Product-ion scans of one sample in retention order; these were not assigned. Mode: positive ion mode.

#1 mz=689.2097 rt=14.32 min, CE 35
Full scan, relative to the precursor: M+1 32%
527.2735 999

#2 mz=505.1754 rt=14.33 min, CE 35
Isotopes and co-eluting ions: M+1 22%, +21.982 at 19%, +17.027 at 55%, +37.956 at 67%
162.8931 337
304.3116 126
306.7490 103
324.8789 999
331.1317 439
342.8273 523
362.0948 240
376.2252 502
390.1749 80
407.1018 864
409.8921 233
416.2718 317
459.6831 521
469.7139 211
486.9163 651
488.4236 191

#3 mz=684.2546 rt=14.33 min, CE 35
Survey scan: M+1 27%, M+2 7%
324.8612 373
439.1168 105
455.1813 131
461.7651 86
486.7162 363
487.8680 513
491.0084 103
492.7358 455
503.3902 139
505.1423 999
505.9481 784
537.2842 206
553.4672 88
579.0162 186
622.6188 97
641.6146 237
657.6027 248
667.2900 684

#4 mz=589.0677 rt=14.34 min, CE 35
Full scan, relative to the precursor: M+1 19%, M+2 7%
277.0129 136
306.8770 241
319.0345 55
325.0079 32
336.9360 138
366.9357 287
391.0796 170
397.0576 352
409.0856 695
427.0329 999
507.4490 21
544.1088 35
545.1130 74
571.0617 94

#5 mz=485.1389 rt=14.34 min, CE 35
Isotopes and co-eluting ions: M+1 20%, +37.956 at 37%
144.9482 31
162.9224 295
194.8644 51
288.8974 22
324.3986 174
325.0578 999
328.2681 25
354.1558 23
389.0006 61
389.8528 41
397.1060 123
402.1335 22
426.0674 53
437.9915 29
450.9803 39
454.1609 29
469.0432 213
477.5677 39

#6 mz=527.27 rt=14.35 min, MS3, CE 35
275.1667 89
305.0707 48
347.2184 341
365.1823 860
377.2653 44
407.4072 29
437.2076 420
467.3630 999
509.4802 58

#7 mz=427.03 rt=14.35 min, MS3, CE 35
307.0186 579
319.1367 79
320.8922 35
336.9750 248
348.6588 51
365.1886 65
367.0421 999
378.7985 38
391.0225 29
409.1154 282

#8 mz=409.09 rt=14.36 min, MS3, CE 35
174.9131 87
201.0127 48
277.0046 33
303.0042 298
320.4401 38
330.9381 188
346.9491 30
360.6907 20
391.0304 999

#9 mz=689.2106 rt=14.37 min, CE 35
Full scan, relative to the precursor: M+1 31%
527.2386 999

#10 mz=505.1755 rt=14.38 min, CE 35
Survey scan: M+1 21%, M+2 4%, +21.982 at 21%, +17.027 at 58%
277.3387 89
306.3786 65
307.1224 189
324.8393 639
342.8733 311
364.9982 84
374.1949 115
400.4473 129
407.0059 432
451.2321 83
459.7583 339
469.0869 294
484.0389 234
485.0833 148
486.7224 999
487.3814 112
489.2558 171
495.8024 280

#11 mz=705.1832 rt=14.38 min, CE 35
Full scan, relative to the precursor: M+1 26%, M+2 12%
543.2099 999
544.3136 280

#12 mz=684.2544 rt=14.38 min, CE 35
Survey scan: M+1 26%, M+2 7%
430.1858 105
455.3101 115
487.8061 290
488.4343 233
493.2689 85
503.4379 488
504.4749 296
505.6702 999
513.2297 255
587.3328 541
611.2767 314
638.7954 250
641.0747 279

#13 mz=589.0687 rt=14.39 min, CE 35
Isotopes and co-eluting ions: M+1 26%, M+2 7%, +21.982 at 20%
277.0437 97
306.8832 189
319.0750 40
336.8519 150
366.9822 171
391.1667 108
397.0164 274
409.0812 632
427.0632 999
468.9506 41
498.9008 39
528.9355 34
544.9764 191
571.1044 113

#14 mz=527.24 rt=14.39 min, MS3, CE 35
305.1706 33
347.1505 113
365.2460 999
407.2247 99
437.1891 254
467.2139 651
509.3424 139

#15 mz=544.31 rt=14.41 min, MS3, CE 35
272.9707 999
354.0554 251
398.5126 260

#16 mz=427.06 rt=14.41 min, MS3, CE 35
307.0390 439
319.0058 154
336.9704 175
366.9340 999
409.1418 235

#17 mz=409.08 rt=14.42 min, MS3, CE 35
301.0971 55
303.1056 136
318.9483 21
331.0627 47
342.7622 56
347.1657 56
360.9506 50
373.0997 189
379.0572 26
390.9749 999

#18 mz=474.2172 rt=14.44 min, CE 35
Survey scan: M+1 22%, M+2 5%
162.9398 184
258.7802 53
282.0588 25
288.8269 79
292.1403 25
294.0518 795
303.9876 56
307.1217 31
311.8240 999
324.8205 585
342.7241 105
393.1169 32
408.0128 23
430.3774 36
437.9111 126
442.8398 32
456.0832 184
467.4263 31

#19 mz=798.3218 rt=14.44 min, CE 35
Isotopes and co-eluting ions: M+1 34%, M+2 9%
270.9682 26
288.9877 26
306.7466 35
324.8493 999
342.7885 188
402.3184 31
486.3603 266
486.9924 990
503.6845 32
504.9323 334
618.1562 32
636.0757 462

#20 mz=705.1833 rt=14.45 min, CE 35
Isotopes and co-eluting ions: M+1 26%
543.2202 999
544.2580 290

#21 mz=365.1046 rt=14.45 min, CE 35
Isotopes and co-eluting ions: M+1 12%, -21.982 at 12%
184.9574 400
203.1240 999
253.0341 24
305.1423 27
346.9800 80

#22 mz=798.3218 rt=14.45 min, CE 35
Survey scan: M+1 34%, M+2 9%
306.3571 128
324.3361 587
325.0492 999
326.0355 201
341.1491 97
343.0562 163
457.1155 133
486.9818 803
487.8514 680
503.7928 67
504.8292 356
505.9670 776
618.6407 45
631.3433 248
636.1635 385
637.2516 316
695.1403 37
713.0667 49

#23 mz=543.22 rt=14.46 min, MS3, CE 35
194.6524 323
381.2564 116
430.0550 274
447.8652 999

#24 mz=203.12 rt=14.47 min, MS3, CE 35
113.0444 999
161.7544 496

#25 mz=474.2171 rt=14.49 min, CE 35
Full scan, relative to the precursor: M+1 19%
247.0200 26
288.9255 110
293.8845 537
311.8909 999
324.1656 92
324.9862 333
342.4176 65
432.6580 26
456.1839 91
460.3799 62

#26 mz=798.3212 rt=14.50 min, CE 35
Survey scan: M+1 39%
323.2470 46
325.2653 98
486.9363 999
504.9034 73
605.9794 38
636.1000 127

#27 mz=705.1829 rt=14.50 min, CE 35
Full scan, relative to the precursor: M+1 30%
543.1798 999
544.2216 212

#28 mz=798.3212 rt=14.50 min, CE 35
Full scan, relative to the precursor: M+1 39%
258.8931 144
307.8347 89
324.8539 739
325.7480 310
326.3718 104
342.9449 157
486.8721 999
487.8679 838
488.5528 90
504.9799 353
505.9721 616
541.1080 54
636.0388 584
637.2083 510
719.6391 65
763.4995 92
777.7274 124
781.3710 63

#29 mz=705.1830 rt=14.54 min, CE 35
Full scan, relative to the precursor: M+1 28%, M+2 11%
543.2525 999

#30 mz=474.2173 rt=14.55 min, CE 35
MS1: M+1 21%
258.7357 51
288.8654 132
293.9056 834
311.8016 999
324.1877 75
324.8773 175
328.1827 22
342.7438 85
410.0884 37
428.2515 43
431.0603 50
438.0301 66
456.1084 31
465.7478 52

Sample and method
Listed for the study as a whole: food metagenome, blank sample
Mass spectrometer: LTQ-FT (Thermo Fisher Scientific)
Sample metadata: organism: food metagenome; food: Tofu
Dataset: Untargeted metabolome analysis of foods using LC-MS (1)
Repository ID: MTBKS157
